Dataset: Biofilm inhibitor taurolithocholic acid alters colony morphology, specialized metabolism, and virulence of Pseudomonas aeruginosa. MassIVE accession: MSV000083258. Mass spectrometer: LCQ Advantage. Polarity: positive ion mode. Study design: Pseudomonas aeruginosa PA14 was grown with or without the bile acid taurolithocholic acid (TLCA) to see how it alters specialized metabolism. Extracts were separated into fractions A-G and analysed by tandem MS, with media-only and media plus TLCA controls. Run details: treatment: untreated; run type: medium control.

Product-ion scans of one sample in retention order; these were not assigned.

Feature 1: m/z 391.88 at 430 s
strong (>30%): 278.63 148.83 260.40
medium (5-30%): 166.64
weak (<5%): 112.66 259.05 259.68

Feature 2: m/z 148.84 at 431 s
strong (>30%): 148.83
medium (5-30%): 130.38 116.52 134.55
weak (<5%): 107.32 133.50 72.78 102.82 131.56 120.97

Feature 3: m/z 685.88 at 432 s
strong (>30%): 429.82 428.81 430.75
medium (5-30%): 684.13 685.87 359.48 360.51 358.66 354.72 355.69 356.77 667.60
weak (<5%): 634.60 373.86 286.23 324.90 461.76

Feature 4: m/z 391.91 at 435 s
strong (>30%): 278.63 148.86 260.49
medium (5-30%): 166.70 259.88 112.51
weak (<5%): 261.51 149.86 279.72 258.81

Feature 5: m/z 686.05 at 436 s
strong (>30%): 430.77 429.80 428.74 685.84
medium (5-30%): 358.49 359.73 354.86 356.76 360.55 461.83 284.42
weak (<5%): 239.60 668.55 354.09 683.90 268.67 371.58 299.78 298.27 226.08 286.73 444.48 357.81 355.72

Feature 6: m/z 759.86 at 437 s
strong (>30%): 298.42 503.74 504.69 299.50 502.66
medium (5-30%): 429.80 428.74 430.64 758.13 358.41 359.50 300.42 280.85 266.82 741.57 281.92 355.76 360.58 282.73 354.82
weak (<5%): 312.70 313.62 742.41 310.89 760.02 728.91 268.79 697.04 750.90 270.20 327.00 725.88 301.17 284.69 590.16

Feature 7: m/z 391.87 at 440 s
strong (>30%): 278.61 148.85 260.35
medium (5-30%): 166.64 112.41 259.46 279.64
weak (<5%): 258.56 149.84

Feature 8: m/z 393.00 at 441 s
strong (>30%): 148.84 279.62 278.70 261.43 149.86 166.62 260.56 167.59
medium (5-30%): 280.69 150.92 259.72 262.40 112.66 278.07 392.61 360.43 163.89
weak (<5%): 168.57 254.16 364.65 114.56 378.41 181.26 258.44 177.31 170.85

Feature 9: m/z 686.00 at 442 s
strong (>30%): 430.74 429.81 428.78 685.80
medium (5-30%): 358.51 359.33 667.98 354.78 356.69 360.62 444.78 372.00 340.81 684.09 355.94
weak (<5%): 285.49 374.77 508.23 652.42 311.31 238.16

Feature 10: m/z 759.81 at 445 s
strong (>30%): 298.47 503.69 502.77 299.57 429.69 428.74
medium (5-30%): 504.79 280.88 300.49 430.79 358.37 282.01 312.43 360.37 297.55 741.54 359.24 284.48 266.63 501.90
weak (<5%): 742.62 416.81 355.91 264.79 445.58 518.67 329.04 537.14 267.75 282.85 238.73 370.72 344.97 760.18

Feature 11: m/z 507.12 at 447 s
strong (>30%): 442.98 412.33 379.75 506.79 474.14 336.79 462.33 477.99 394.96 409.05
medium (5-30%): 421.14 480.91 498.13 297.78 423.71 442.08 494.48 379.10 381.35 326.90 416.92 470.88 391.87 341.41 439.69 342.82
weak (<5%): 490.58

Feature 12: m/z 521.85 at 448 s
strong (>30%): 409.59 395.66
medium (5-30%): 395.01 521.99 390.17 333.59
weak (<5%): 297.65 365.50 381.54 504.48 476.22 351.15 364.44 239.55 337.71 313.92 408.78 391.29

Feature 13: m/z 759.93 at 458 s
strong (>30%): 503.88 298.44 502.83 429.76 504.76 299.60 428.70 430.82 741.54
medium (5-30%): 300.44 359.34 358.45 282.78 280.81 759.87 360.16 297.18 281.95 355.08 416.38 284.21 371.82 286.66 328.67 266.90 312.52 462.66 758.11 519.53 356.04 518.86 501.87
weak (<5%): 534.82 716.98 266.17 325.23

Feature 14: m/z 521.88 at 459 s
strong (>30%): 409.67 395.46
medium (5-30%): 521.98 409.05 394.49 431.40
weak (<5%): 365.44 504.79 277.88 297.55 333.59 337.76 403.87 381.19 407.04 429.41

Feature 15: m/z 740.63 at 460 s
strong (>30%): 668.89 726.43 448.51
medium (5-30%): 693.88 609.90 709.65

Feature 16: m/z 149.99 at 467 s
strong (>30%): 149.85
medium (5-30%): 132.86 104.75
weak (<5%): 121.68 93.75 119.68 78.71 122.64

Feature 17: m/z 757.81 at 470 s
strong (>30%): 298.42 502.73 428.69
medium (5-30%): 358.35 280.89 757.93 414.83 297.49 266.62 354.70 694.23 312.57 268.75 692.73 746.90 460.40 284.63 740.31 576.91 386.55
weak (<5%): 282.44 711.35 355.99 325.22 344.19 519.36 220.45

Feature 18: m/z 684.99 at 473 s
strong (>30%): 429.80 428.80 684.85
medium (5-30%): 358.41 359.48 354.79 238.48 682.87
weak (<5%): 267.76 357.66 372.35 355.85 285.81 298.14 337.79 370.82 582.69 461.44 635.89

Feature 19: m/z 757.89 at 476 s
strong (>30%): 298.40 502.72 428.81
medium (5-30%): 358.32 280.80 354.86 414.67 312.36 282.58 266.82
weak (<5%): 284.48 518.89 758.11 533.63 344.41

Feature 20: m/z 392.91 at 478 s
strong (>30%): 279.63 148.82 278.62 261.53 149.92 166.67 260.28
medium (5-30%): 260.91 167.61 391.10 280.66 259.40 262.39 168.69 112.51
weak (<5%): 257.05 258.41 111.74 113.69

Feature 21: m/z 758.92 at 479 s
strong (>30%): 502.69 298.48 428.72 503.70
medium (5-30%): 299.57 429.76 280.86 358.45 740.43 266.59 414.55 282.00 296.99
weak (<5%): 355.73 312.30 759.02 354.82 359.47 741.51 282.84 415.63 267.41 238.17 535.38 738.04

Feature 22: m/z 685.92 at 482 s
strong (>30%): 429.77 430.73 428.67 685.93
medium (5-30%): 360.43 354.67 358.23 356.78 299.54 668.64 422.96 284.59 448.73 355.81
weak (<5%): 359.42 490.53 444.67 667.62 651.70

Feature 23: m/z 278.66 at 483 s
strong (>30%): 204.34 260.58 166.64 278.82
medium (5-30%): 148.75 249.39 261.69 203.57 247.35 212.52 246.57 156.04
weak (<5%): 115.55 164.98 85.44 248.28 259.78

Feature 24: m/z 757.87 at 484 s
strong (>30%): 298.47 502.61 428.65
medium (5-30%): 354.74 358.50 280.93 266.81 496.72 357.70 414.62
weak (<5%): 444.75 264.64 297.36 311.97 372.49 284.43 454.06 238.40 562.34

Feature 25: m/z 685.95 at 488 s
strong (>30%): 429.76 430.78 428.75 685.80
medium (5-30%): 360.51 359.54 358.46 354.73 667.62 356.71 668.53
weak (<5%): 462.66 446.69 355.87 489.92 444.67 370.66 281.94 221.06 492.35

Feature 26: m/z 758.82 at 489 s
strong (>30%): 502.66 298.45 428.74 503.74
medium (5-30%): 299.53 358.57 429.76 280.85 740.34 312.43 282.56 354.74 266.78 359.35 414.81
weak (<5%): 357.63 446.48 297.00 355.69 518.67 758.96 238.60 756.79 281.77

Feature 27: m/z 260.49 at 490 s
strong (>30%): 242.66
medium (5-30%): 241.79 224.48 225.19 182.83 108.64 228.40 241.02 212.60
weak (<5%): 168.54 194.97 211.03 130.67 243.57 217.70 256.90 232.88 146.75 147.95 184.72 213.86 135.66 250.87

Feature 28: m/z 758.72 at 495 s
strong (>30%): 502.63 298.49 428.71
medium (5-30%): 358.45 503.71 280.82 266.62 740.35 297.15 299.44 445.76 428.09 429.61
weak (<5%): 354.73 312.47 282.38 264.90 444.58 756.88 518.85 610.95

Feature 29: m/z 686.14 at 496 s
strong (>30%): 430.75 685.78 429.93 428.79
medium (5-30%): 360.47 358.39 355.66 356.77 354.77 374.46 359.13 460.20
weak (<5%): 373.63 285.22 372.56 238.43 286.86 684.23 445.78 462.20 642.29 428.15 298.02

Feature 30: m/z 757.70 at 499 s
strong (>30%): 298.48 502.68 428.68
medium (5-30%): 282.38 358.65 358.04 414.76 297.79 354.74 281.15 266.57 325.09
weak (<5%): 248.87 446.23 284.50 740.07 427.83 679.75 238.39 280.42 342.66 646.74 757.90

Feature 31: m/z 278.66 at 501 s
strong (>30%): 204.64 260.72 148.80
medium (5-30%): 166.63 203.98 263.56 278.97 218.89 112.59 219.82 247.35 210.18 242.09
weak (<5%): 125.82 255.29 248.84 232.90 246.73 205.97

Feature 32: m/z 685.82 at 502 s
strong (>30%): 429.69 428.76 430.73
medium (5-30%): 359.49 685.87 355.82 358.32 360.45 667.35 298.57 602.05 354.77 651.57
weak (<5%): 372.41 462.10 370.83 668.36 460.67 356.99 440.16

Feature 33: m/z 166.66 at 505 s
strong (>30%): 166.79 148.73
medium (5-30%): 134.47 119.77 138.66 152.50
weak (<5%): 122.79 163.53 135.42 120.87 111.80 86.54 104.90 110.91

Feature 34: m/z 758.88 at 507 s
strong (>30%): 502.70 298.57 428.70 503.72
medium (5-30%): 299.53 358.50 297.94 429.78 280.84 312.54 354.71 282.33 740.61 359.52 518.75 758.88 414.78 267.71
weak (<5%): 739.77 357.38 501.47 741.47 266.71 283.33 301.30 710.81

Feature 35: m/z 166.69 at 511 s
strong (>30%): 166.74
medium (5-30%): 148.82 134.56
weak (<5%): 83.59 120.67 104.51 138.65 150.26 119.73 164.66 147.77 98.58 102.55 106.77 94.55

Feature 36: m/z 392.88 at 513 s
strong (>30%): 279.68 148.87 278.67 261.42 149.86
medium (5-30%): 260.53 166.64 259.74 167.79 150.78
weak (<5%): 113.40 280.60 111.71 277.77 258.93

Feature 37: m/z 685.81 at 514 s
strong (>30%): 429.77 428.72 430.85
medium (5-30%): 358.47 372.42 460.81 354.75 359.84 355.86 360.50 683.95 449.59
weak (<5%): 651.76 370.73 462.39 686.06 657.21

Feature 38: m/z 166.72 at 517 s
strong (>30%): 166.73 148.73
medium (5-30%): 120.79 119.76 151.53 152.54 110.01
weak (<5%): 134.48 104.78 164.21 147.30 136.48 138.74 164.93 149.73 132.25

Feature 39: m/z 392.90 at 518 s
strong (>30%): 279.59 148.87 260.65 278.63 261.54 149.88
medium (5-30%): 167.62 166.63 280.60
weak (<5%): 112.11 151.03 259.45 168.68 113.01 250.13 113.77 147.88 248.35 258.73

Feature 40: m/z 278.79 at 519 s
strong (>30%): 204.35 166.57 148.77
medium (5-30%): 278.96 261.69 242.48 107.44 260.72 162.75 201.08
weak (<5%): 220.86 249.77 142.56 99.98 172.97 222.77 250.72
